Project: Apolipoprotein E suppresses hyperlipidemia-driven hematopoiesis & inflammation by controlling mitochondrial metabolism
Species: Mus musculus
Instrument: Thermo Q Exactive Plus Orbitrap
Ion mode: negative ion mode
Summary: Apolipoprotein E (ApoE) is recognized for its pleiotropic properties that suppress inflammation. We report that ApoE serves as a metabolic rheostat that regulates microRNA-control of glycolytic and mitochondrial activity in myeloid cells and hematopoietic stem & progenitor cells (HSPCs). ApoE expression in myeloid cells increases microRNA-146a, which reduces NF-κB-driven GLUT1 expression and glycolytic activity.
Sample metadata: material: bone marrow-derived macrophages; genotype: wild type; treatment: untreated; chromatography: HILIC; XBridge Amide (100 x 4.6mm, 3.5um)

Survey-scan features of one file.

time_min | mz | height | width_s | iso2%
8.62 | 123.9023 | 8.1e5 | 49 | -
8.62 | 172.9582 | 4.6e5 | 30 | -
8.62 | 125.9003 | 2.9e5 | 22 | -
8.62 | 124.0405 | 2.2e5 | 49 | -
8.62 | 101.0608 | 1.8e5 | 7 | -
8.62 | 203.0234 | 1.7e5 | 57 | -
8.62 | 127.8975 | 1.4e5 | 35 | -
8.62 | 141.0120 | 1.3e5 | 27 | -
8.62 | 116.0386 | 1.2e5 | 18 | -
8.62 | 163.0248 | 4.6e4 | 10 | -
8.62 | 328.9597 | 4.5e4 | 8 | -
8.64 | 245.0436 | 8.3e5 | 15 | 39
8.64 | 181.9662 | 4.7e5 | 12 | -
8.64 | 183.9632 | 1.6e5 | 17 | -
8.64 | 248.9735 | 1.5e5 | 44 | -
8.64 | 232.9251 | 1.4e5 | 15 | -
8.64 | 232.9795 | 1.3e5 | 29 | -
8.64 | 89.0022 | 1.1e5 | 48 | -
8.64 | 185.0127 | 1.0e5 | 15 | -
8.64 | 275.0540 | 8.8e4 | 10 | -
8.64 | 193.0719 | 8.5e4 | 12 | -
8.64 | 167.8778 | 7.7e4 | 39 | -
8.64 | 140.9718 | 5.7e4 | 37 | -
8.67 | 88.0044 | 6.5e5 | 20 | -
8.67 | 79.9573 | 5.4e5 | 5 | -
8.67 | 83.0255 | 5.2e5 | 61 | -
8.67 | 255.0724 | 3.7e5 | 7 | -
8.67 | 297.9731 | 3.4e5 | 7 | -
8.67 | 227.0596 | 2.7e5 | 8 | -
8.67 | 295.0859 | 1.9e5 | 15 | -
8.67 | 235.9737 | 1.1e5 | 29 | -
8.67 | 317.0473 | 1.1e5 | 7 | -
8.67 | 209.0490 | 9.0e4 | 8 | -
8.67 | 89.0440 | 6.5e4 | 35 | -
8.67 | 207.0303 | 6.4e4 | 8 | -
8.67 | 125.0358 | 6.3e4 | 54 | -
8.67 | 97.0407 | 4.7e4 | 10 | -
8.70 | 123.9558 | 8.5e5 | 7 | -
8.70 | 271.0042 | 6.1e5 | 8 | -
8.70 | 74.0249 | 4.4e5 | 69 | -
8.70 | 269.0880 | 4.0e5 | 8 | -
8.70 | 366.0460 | 3.9e5 | 8 | -
8.70 | 135.0454 | 3.9e5 | 89 | -
8.70 | 334.0820 | 3.1e5 | 8 | -
8.70 | 191.0564 | 2.9e5 | 12 | -
8.70 | 254.1069 | 2.6e5 | 8 | -
8.70 | 331.0627 | 1.9e5 | 7 | -
8.70 | 292.1405 | 1.9e5 | 17 | -
8.70 | 368.0430 | 1.8e5 | 7 | -
8.70 | 196.9946 | 1.4e5 | 27 | -
8.70 | 124.0189 | 1.4e5 | 17 | -
8.70 | 118.0511 | 1.3e5 | 25 | -
8.70 | 123.3651 | 1.3e5 | 7 | -
8.70 | 326.1100 | 1.3e5 | 7 | -
8.70 | 213.0440 | 1.1e5 | 8 | -
8.70 | 191.0928 | 9.5e4 | 17 | -
8.70 | 169.8776 | 9.3e4 | 34 | -
8.70 | 236.0962 | 8.7e4 | 7 | -
8.73 | 125.0046 | 8.1e5 | 17 | -
8.73 | 308.0992 | 6.1e5 | 8 | -
8.73 | 266.0702 | 5.4e5 | 5 | -
8.73 | 262.0423 | 3.0e5 | 7 | -
8.73 | 370.0737 | 2.4e5 | 8 | -
8.73 | 91.0304 | 2.3e5 | 67 | -
8.73 | 334.0967 | 2.3e5 | 8 | -
8.73 | 271.1038 | 2.1e5 | 5 | -
8.73 | 330.0692 | 1.9e5 | 7 | -
8.73 | 128.0293 | 1.9e5 | 13 | -
8.73 | 123.7239 | 1.6e5 | 15 | -
8.73 | 322.1332 | 1.3e5 | 7 | -
8.73 | 281.9970 | 1.3e5 | 15 | -
8.73 | 253.2177 | 8.2e4 | 42 | -
8.73 | 523.8816 | 7.5e4 | 10 | -
8.73 | 95.0252 | 7.0e4 | 64 | -
8.73 | 379.9746 | 6.6e4 | 15 | -
8.75 | 124.0015 | 6.4e5 | 13 | -
8.75 | 168.0668 | 3.9e5 | 12 | -
8.75 | 221.0310 | 3.7e5 | 10 | -
8.75 | 124.0218 | 2.6e5 | 15 | -
8.75 | 309.0171 | 2.3e5 | 8 | -
8.75 | 209.0669 | 1.6e5 | 17 | -
8.75 | 106.9809 | 1.5e5 | 12 | -
8.75 | 197.0935 | 1.4e5 | 32 | -
8.75 | 368.9819 | 1.1e5 | 7 | -
8.75 | 237.9794 | 1.1e5 | 10 | -
8.75 | 180.0341 | 1.0e5 | 10 | -
8.75 | 100.0404 | 1.0e5 | 22 | -
8.75 | 612.9237 | 7.3e4 | 8 | -
8.75 | 537.0076 | 6.6e4 | 12 | -
8.75 | 118.0412 | 5.7e4 | 18 | -
8.78 | 215.0152 | 7.7e5 | 28 | -
8.78 | 124.0593 | 7.6e5 | 18 | -
8.78 | 124.0443 | 7.1e5 | 12 | -
8.78 | 123.9569 | 6.4e5 | 10 | -
8.78 | 449.9490 | 4.5e5 | 12 | -
8.78 | 360.9112 | 2.9e5 | 12 | -
8.78 | 303.9880 | 2.7e5 | 17 | -
8.78 | 124.6536 | 1.7e5 | 15 | -
8.78 | 127.8839 | 1.6e5 | 12 | -
8.78 | 251.9952 | 1.5e5 | 13 | -
8.78 | 244.0230 | 1.5e5 | 10 | -
8.78 | 120.0166 | 1.4e5 | 13 | -
8.78 | 123.3670 | 1.4e5 | 12 | -
8.78 | 221.0821 | 1.3e5 | 13 | -
8.78 | 123.7217 | 1.3e5 | 15 | -
8.78 | 645.9055 | 1.2e5 | 8 | -
8.78 | 411.9932 | 1.2e5 | 10 | -
8.78 | 416.0229 | 1.1e5 | 60 | -
8.78 | 124.2954 | 1.1e5 | 13 | -
8.78 | 112.8962 | 9.6e4 | 17 | -
8.78 | 201.9350 | 9.3e4 | 10 | -
8.78 | 225.9784 | 8.1e4 | 10 | -
8.78 | 300.0048 | 6.6e4 | 15 | -
8.78 | 120.0568 | 6.5e4 | 28 | -
8.78 | 140.0358 | 4.7e4 | 22 | -
8.81 | 384.9557 | 1.0e6 | 12 | -
8.81 | 310.1148 | 9.7e5 | 12 | -
8.81 | 217.0486 | 8.9e5 | 27 | -
8.81 | 210.0387 | 5.9e5 | 10 | -
8.81 | 388.9839 | 5.9e5 | 8 | -
8.81 | 157.0432 | 4.1e5 | 7 | -
8.81 | 123.9925 | 3.9e5 | 17 | -
8.81 | 124.0240 | 3.5e5 | 17 | -
8.81 | 295.0341 | 3.1e5 | 8 | -
8.81 | 127.0065 | 3.0e5 | 13 | -
8.81 | 164.0123 | 2.6e5 | 15 | -
8.81 | 124.0405 | 2.5e5 | 43 | -
8.81 | 547.9251 | 2.2e5 | 10 | -
8.81 | 458.8882 | 1.9e5 | 10 | -
8.81 | 297.9147 | 1.8e5 | 15 | -
8.81 | 453.9767 | 1.7e5 | 8 | -
8.81 | 351.1126 | 1.5e5 | 22 | -
8.81 | 337.0963 | 1.1e5 | 25 | -
8.81 | 422.1494 | 9.9e4 | 18 | -
8.81 | 199.0727 | 9.4e4 | 7 | -
8.81 | 222.9831 | 8.5e4 | 12 | -
8.81 | 81.9532 | 8.1e4 | 10 | -
8.81 | 158.9980 | 7.7e4 | 20 | -
8.81 | 488.9589 | 7.4e4 | 7 | -
8.84 | 201.9682 | 1.0e6 | 10 | -
8.84 | 323.9899 | 8.9e5 | 8 | -
8.84 | 201.1135 | 7.5e5 | 12 | -
8.84 | 156.9377 | 5.4e5 | 15 | -
8.84 | 156.9171 | 5.1e5 | 20 | -
8.84 | 128.0404 | 4.9e5 | 12 | -
8.84 | 421.9673 | 4.6e5 | 8 | -
8.84 | 580.9107 | 4.0e5 | 10 | -
8.84 | 128.0315 | 3.7e5 | 7 | -
8.84 | 486.9603 | 3.4e5 | 8 | -
8.84 | 203.9653 | 3.3e5 | 12 | -
8.84 | 484.9294 | 2.6e5 | 10 | -
8.84 | 302.0552 | 2.5e5 | 28 | -
8.84 | 156.9674 | 2.0e5 | 17 | -
8.84 | 127.9965 | 1.9e5 | 15 | -
8.84 | 584.9380 | 1.6e5 | 8 | -
8.84 | 325.9881 | 1.5e5 | 7 | -
8.84 | 124.2916 | 1.4e5 | 17 | -
8.84 | 304.0522 | 1.3e5 | 10 | -
8.84 | 162.9574 | 1.3e5 | 20 | -
8.84 | 144.9736 | 1.2e5 | 15 | -
8.84 | 239.0691 | 1.1e5 | 10 | -
8.84 | 115.0595 | 1.1e5 | 23 | -
8.84 | 143.9707 | 8.9e4 | 13 | -
8.84 | 128.0181 | 8.0e4 | 7 | -
8.84 | 241.2177 | 7.0e4 | 18 | -
8.84 | 303.2334 | 6.0e4 | 22 | -
8.86 | 482.9327 | 9.1e5 | 10 | -
8.86 | 187.0017 | 7.2e5 | 18 | -
8.86 | 124.0457 | 5.3e5 | 15 | -
8.86 | 123.9710 | 4.9e5 | 18 | -
8.86 | 393.8949 | 4.3e5 | 13 | -
8.86 | 295.9172 | 3.3e5 | 12 | -
8.86 | 491.8714 | 2.4e5 | 13 | -
8.86 | 129.0326 | 2.3e5 | 12 | -
8.86 | 395.8922 | 2.3e5 | 12 | -
8.86 | 678.8914 | 2.0e5 | 12 | -
8.86 | 228.0645 | 1.9e5 | 15 | -
8.86 | 284.2680 | 1.9e5 | 87 | -
8.86 | 193.0507 | 1.8e5 | 25 | -
8.86 | 386.9527 | 1.8e5 | 12 | -
8.86 | 97.9770 | 1.6e5 | 15 | -
8.86 | 582.9092 | 1.6e5 | 10 | -
8.86 | 499.9422 | 1.5e5 | 13 | -
8.86 | 157.3961 | 1.0e5 | 17 | -
8.86 | 159.9654 | 9.9e4 | 15 | -
8.86 | 164.9544 | 9.9e4 | 13 | -
8.86 | 124.0274 | 9.7e4 | 13 | -
8.86 | 172.9861 | 9.0e4 | 28 | -
8.86 | 181.0353 | 8.2e4 | 40 | -
8.86 | 776.8691 | 8.0e4 | 7 | -
8.86 | 181.0070 | 6.1e4 | 12 | -
8.89 | 515.9160 | 1.1e6 | 12 | 30
8.89 | 108.9020 | 1.0e6 | 18 | -
8.89 | 156.7851 | 8.0e5 | 10 | -
8.89 | 157.0648 | 5.8e5 | 17 | -
8.89 | 156.9828 | 5.6e5 | 22 | -
8.89 | 156.9190 | 5.1e5 | 22 | -
8.89 | 157.0017 | 4.1e5 | 13 | -
8.89 | 613.8962 | 3.6e5 | 12 | -
8.89 | 212.0334 | 3.3e5 | 12 | -
8.89 | 156.9695 | 3.1e5 | 15 | -
8.89 | 157.0153 | 2.8e5 | 12 | -
8.89 | 123.8654 | 2.6e5 | 15 | -
8.89 | 156.9784 | 2.6e5 | 12 | -
8.89 | 519.9439 | 2.2e5 | 10 | -
8.89 | 128.1863 | 2.2e5 | 13 | -
8.89 | 401.9654 | 2.1e5 | 17 | -
8.89 | 615.8947 | 2.0e5 | 10 | -
8.89 | 207.9690 | 1.1e5 | 15 | -
8.89 | 680.8901 | 9.8e4 | 12 | -
8.89 | 186.0174 | 9.6e4 | 18 | -
8.89 | 617.9228 | 8.9e4 | 7 | -
8.89 | 138.0198 | 7.3e4 | 13 | -
8.89 | 188.9998 | 7.1e4 | 15 | -
8.89 | 324.1125 | 6.6e4 | 18 | -
8.89 | 131.0847 | 5.4e4 | 13 | -
8.89 | 258.9640 | 4.8e4 | 10 | -
8.92 | 548.8991 | 8.7e5 | 10 | 30
8.92 | 328.9010 | 8.6e5 | 13 | 54
8.92 | 131.0908 | 4.8e5 | 23 | -
8.92 | 156.7881 | 4.2e5 | 10 | -
8.92 | 339.0705 | 3.3e5 | 13 | -
8.92 | 426.8782 | 3.3e5 | 12 | -
8.92 | 136.9418 | 3.1e5 | 18 | -
8.92 | 219.0457 | 2.8e5 | 27 | -
8.92 | 232.9210 | 2.7e5 | 15 | -
8.92 | 428.8755 | 2.2e5 | 12 | -
8.92 | 160.9932 | 1.6e5 | 15 | -
8.92 | 149.0610 | 1.5e5 | 15 | -
8.92 | 493.8691 | 1.4e5 | 12 | -
8.92 | 648.8780 | 1.4e5 | 10 | -
8.92 | 711.8741 | 1.4e5 | 12 | -
8.92 | 181.0803 | 1.3e5 | 15 | -
8.92 | 156.5872 | 1.2e5 | 12 | -
8.92 | 158.9823 | 1.2e5 | 13 | -
8.92 | 159.1981 | 1.1e5 | 12 | -
8.92 | 156.5841 | 1.0e5 | 17 | -
8.92 | 338.9299 | 9.8e4 | 12 | -
8.92 | 436.9469 | 8.6e4 | 13 | -
8.92 | 149.9949 | 8.2e4 | 13 | -
8.92 | 119.0253 | 7.8e4 | 15 | -
8.92 | 301.0007 | 6.8e4 | 10 | -
8.92 | 116.9346 | 5.3e4 | 12 | -
8.95 | 156.9857 | 1.1e6 | 15 | -
8.95 | 336.9716 | 9.5e5 | 18 | -
8.95 | 230.9236 | 6.4e5 | 15 | -
8.95 | 434.9490 | 3.5e5 | 15 | -
8.95 | 156.9805 | 3.5e5 | 17 | -
8.95 | 646.8794 | 3.0e5 | 8 | -
8.95 | 253.0931 | 2.3e5 | 17 | -
8.95 | 532.9251 | 2.1e5 | 8 | -
8.95 | 157.0036 | 2.0e5 | 15 | -
8.95 | 157.9113 | 1.6e5 | 13 | -
8.95 | 156.0785 | 1.6e5 | 13 | -
8.95 | 412.9580 | 1.6e5 | 20 | -
8.95 | 338.9696 | 1.4e5 | 17 | -
8.95 | 524.8550 | 1.4e5 | 8 | -
8.95 | 396.9814 | 1.3e5 | 18 | -
8.95 | 139.9760 | 9.9e4 | 15 | -
8.95 | 630.9057 | 9.8e4 | 10 | -
8.95 | 510.9348 | 8.2e4 | 13 | -
8.95 | 235.9739 | 8.1e4 | 12 | -
8.95 | 118.9310 | 7.2e4 | 8 | -
8.95 | 445.1874 | 6.8e4 | 28 | -
8.95 | 534.9238 | 4.7e4 | 8 | -
8.98 | 314.9805 | 3.3e5 | 23 | -
8.98 | 301.1410 | 1.7e5 | 18 | -
8.98 | 89.0220 | 1.6e5 | 15 | -
8.98 | 201.0771 | 1.5e5 | 12 | -
8.98 | 311.0921 | 9.7e4 | 8 | -
8.98 | 114.9208 | 8.9e4 | 35 | -
8.98 | 148.0617 | 8.1e4 | 20 | -
8.98 | 89.0440 | 6.3e4 | 13 | -
8.98 | 119.0836 | 4.6e4 | 10 | -
9.00 | 180.0879 | 8.4e5 | 10 | -
9.00 | 207.0665 | 7.8e5 | 8 | -
9.00 | 435.0322 | 6.7e5 | 10 | 15
9.00 | 263.0974 | 5.1e5 | 20 | -
9.00 | 217.0116 | 3.5e5 | 27 | -
9.00 | 133.0522 | 2.2e5 | 12 | -
9.00 | 127.0011 | 2.2e5 | 10 | -
9.00 | 277.0334 | 2.1e5 | 10 | -
9.00 | 533.0085 | 1.5e5 | 8 | -
9.00 | 410.9880 | 1.3e5 | 7 | -
9.00 | 167.8780 | 9.5e4 | 12 | -
9.00 | 315.0075 | 8.2e4 | 7 | -
9.00 | 294.1195 | 7.3e4 | 10 | -
9.00 | 263.0596 | 6.7e4 | 7 | -
9.00 | 201.1499 | 5.9e4 | 8 | -
9.00 | 227.2020 | 5.3e4 | 10 | -
9.03 | 123.9022 | 2.9e5 | 12 | -
9.03 | 313.0102 | 1.7e5 | 10 | -
9.03 | 312.9270 | 1.0e5 | 20 | -
9.03 | 202.0265 | 8.2e4 | 8 | -
9.03 | 61.0203 | 6.9e4 | 15 | -
9.03 | 125.0358 | 6.7e4 | 10 | -
9.03 | 199.1707 | 5.8e4 | 10 | -
9.06 | 269.0880 | 1.1e6 | 7 | -
9.06 | 304.0712 | 5.3e5 | 10 | -
9.06 | 171.0666 | 3.2e5 | 12 | -
9.06 | 225.0617 | 2.0e5 | 13 | -
9.06 | 281.0702 | 1.5e5 | 13 | -
9.06 | 197.0224 | 1.5e5 | 8 | -
9.06 | 132.0305 | 1.4e5 | 5 | -
9.06 | 296.1356 | 1.0e5 | 13 | -
9.06 | 232.9793 | 6.7e4 | 12 | -
9.06 | 243.1240 | 6.3e4 | 7 | -
9.06 | 118.9869 | 4.3e4 | 8 | -
9.06 | 119.0002 | 4.1e4 | 7 | -
9.09 | 85.0299 | 6.9e5 | 17 | -
9.09 | 296.9530 | 3.0e5 | 7 | -
9.09 | 419.0582 | 2.9e5 | 7 | -
9.09 | 418.9750 | 2.9e5 | 5 | -
9.09 | 125.0246 | 2.8e5 | 23 | -
9.09 | 126.9051 | 2.0e5 | 8 | -
9.09 | 157.0507 | 1.9e5 | 8 | -
9.09 | 95.0140 | 1.5e5 | 13 | -
9.09 | 187.0226 | 1.4e5 | 5 | -
9.09 | 180.0418 | 1.3e5 | 30 | -
9.12 | 303.0489 | 1.1e6 | 27 | -
9.12 | 267.0907 | 4.6e5 | 36 | -
9.12 | 299.0063 | 3.9e5 | 13 | -
9.12 | 173.0822 | 3.3e5 | 12 | -
9.12 | 111.0201 | 3.2e5 | 93 | -
9.12 | 187.0614 | 2.1e5 | 7 | -
9.12 | 158.9110 | 2.1e5 | 13 | -
9.12 | 378.9566 | 2.0e5 | 10 | -
9.12 | 222.0622 | 1.8e5 | 13 | -
9.12 | 460.9593 | 1.4e5 | 10 | -
9.12 | 83.0143 | 1.0e5 | 15 | -
9.14 | 255.2332 | 1.1e6 | 93 | -
9.14 | 92.9281 | 6.2e5 | 15 | -
9.14 | 359.1202 | 4.8e5 | 12 | -
9.14 | 221.0671 | 4.8e5 | 23 | -
9.14 | 73.0297 | 3.9e5 | 101 | -
9.14 | 94.9252 | 3.5e5 | 15 | -
9.14 | 381.0097 | 2.7e5 | 38 | -
9.14 | 133.0524 | 2.3e5 | 18 | -
9.14 | 343.0633 | 2.2e5 | 7 | -
9.14 | 121.0394 | 2.0e5 | 21 | -
9.14 | 195.0876 | 1.5e5 | 22 | -
9.14 | 299.0990 | 1.1e5 | 8 | -
9.17 | 261.0594 | 9.6e5 | 11 | -
9.17 | 283.2645 | 8.7e5 | 92 | -
9.17 | 201.0383 | 5.2e5 | 10 | -
9.17 | 141.7997 | 5.1e5 | 7 | -
9.17 | 140.2395 | 4.7e5 | 37 | -
9.17 | 82.0032 | 4.6e5 | 8 | -
9.17 | 153.0173 | 4.6e5 | 11 | -
9.17 | 290.0884 | 3.6e5 | 12 | -
9.17 | 198.0752 | 3.3e5 | 18 | -
9.17 | 143.9918 | 3.0e5 | 15 | -
9.17 | 210.0389 | 2.5e5 | 16 | -
9.17 | 281.2490 | 2.5e5 | 15 | -
9.17 | 568.0123 | 1.7e5 | 8 | -
9.17 | 181.0292 | 1.5e5 | 8 | -
9.20 | 209.0045 | 8.4e5 | 57 | -
9.20 | 363.9859 | 6.1e5 | 21 | -
9.20 | 223.1428 | 3.0e5 | 7 | -
9.20 | 283.0289 | 2.7e5 | 20 | -
9.20 | 305.2195 | 2.7e5 | 7 | -
9.20 | 222.9288 | 2.6e5 | 8 | -
9.20 | 463.0130 | 2.2e5 | 13 | -
9.20 | 338.9378 | 2.0e5 | 16 | -
9.20 | 140.2371 | 1.8e5 | 8 | -
9.20 | 340.9351 | 1.7e5 | 13 | -
9.20 | 117.1044 | 1.4e5 | 16 | -
9.22 | 212.0906 | 3.1e5 | 28 | -
9.22 | 619.0235 | 3.0e5 | 16 | -
9.22 | 417.0376 | 2.2e5 | 37 | -
9.22 | 238.0934 | 2.1e5 | 13 | -
9.22 | 140.9892 | 1.6e5 | 10 | -
9.25 | 143.0235 | 3.8e5 | 21 | -
9.25 | 304.9657 | 1.8e5 | 20 | -
9.25 | 169.0120 | 1.5e5 | 13 | -
9.28 | 373.0115 | 1.1e6 | 55 | -
9.28 | 690.9992 | 1.0e6 | 31 | -
9.28 | 455.0143 | 6.9e5 | 29 | -
9.28 | 335.0345 | 3.7e5 | 18 | -
9.28 | 305.2251 | 3.0e5 | 11 | -
9.28 | 745.0209 | 2.7e5 | 11 | -
9.28 | 387.3143 | 2.5e5 | 8 | -
9.28 | 141.0481 | 2.3e5 | 15 | -
9.28 | 447.0354 | 2.2e5 | 23 | -
9.28 | 283.9794 | 2.2e5 | 23 | -
9.28 | 226.0280 | 1.5e5 | 11 | -
9.31 | 674.0426 | 1.1e6 | 55 | -
9.31 | 187.0979 | 8.8e5 | 8 | -
9.31 | 140.9804 | 3.6e5 | 46 | -
9.31 | 692.9962 | 3.4e5 | 24 | -
9.31 | 141.0523 | 3.2e5 | 18 | -
9.31 | 386.7462 | 2.8e5 | 16 | -
9.31 | 128.0047 | 1.9e5 | 23 | -
9.31 | 365.0324 | 1.9e5 | 16 | -
9.31 | 855.0080 | 1.9e5 | 23 | -
9.31 | 70.4515 | 1.8e5 | 28 | -
9.31 | 70.4507 | 1.2e5 | 15 | -
9.33 | 304.4743 | 3.2e5 | 10 | -
9.36 | 839.0548 | 4.0e5 | 47 | -
9.36 | 304.8253 | 3.5e5 | 15 | -
